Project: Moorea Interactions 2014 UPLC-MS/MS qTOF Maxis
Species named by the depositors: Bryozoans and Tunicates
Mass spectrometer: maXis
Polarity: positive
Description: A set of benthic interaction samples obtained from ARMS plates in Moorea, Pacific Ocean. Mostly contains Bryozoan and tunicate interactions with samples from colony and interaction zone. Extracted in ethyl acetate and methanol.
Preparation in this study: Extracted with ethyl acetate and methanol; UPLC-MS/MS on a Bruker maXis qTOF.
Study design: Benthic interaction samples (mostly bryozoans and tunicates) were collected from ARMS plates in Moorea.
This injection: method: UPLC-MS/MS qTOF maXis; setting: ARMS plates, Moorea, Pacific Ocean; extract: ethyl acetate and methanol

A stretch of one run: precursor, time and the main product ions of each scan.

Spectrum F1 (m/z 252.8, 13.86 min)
{{92.5, 30} {174.9, 34} {182.8, 32} {183.8, 40} {188.3, 32} {195.8, 52} {198.8, 59} {202.7, 30} {204.3, 31} {212.9, 34} {217.8, 46} {234.8, 100} {235.8, 31} {239.8, 32}}

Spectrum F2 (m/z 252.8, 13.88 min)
{{69.0, 35} {77.9, 45} {119.0, 36} {168.8, 35} {181.8, 34} {197.1, 37} {198.8, 84} {208.8, 56} {216.8, 69} {232.8, 71} {234.8, 100} {236.8, 33} {248.8, 35} {252.8, 37}}

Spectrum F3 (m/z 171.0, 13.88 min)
{{101.1, 52} {115.9, 40} {116.9, 80} {134.4, 57} {134.9, 100} {141.9, 40} {142.9, 62} {152.9, 74} {159.0, 46} {166.5, 37}}

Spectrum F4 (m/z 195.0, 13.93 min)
{{63.4, 22} {75.8, 24} {111.0, 27} {136.9, 23} {138.9, 59} {153.9, 26} {154.9, 31} {155.7, 25} {156.9, 41} {158.9, 26} {168.9, 27} {169.9, 31} {170.9, 31} {174.9, 100}}

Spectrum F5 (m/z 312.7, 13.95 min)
{{105.0, 45} {122.0, 51} {156.8, 45} {158.8, 45} {161.9, 59} {174.9, 68} {233.8, 45} {237.8, 48} {258.7, 100} {260.8, 60} {291.2, 59} {294.7, 57} {295.7, 47} {312.7, 71}}

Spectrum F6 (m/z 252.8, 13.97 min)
{{45.7, 37} {61.7, 36} {91.3, 37} {116.9, 35} {132.9, 35} {157.4, 34} {164.8, 38} {195.3, 33} {210.9, 34} {234.8, 39} {234.8, 100} {235.8, 52} {240.8, 34} {248.8, 40}}
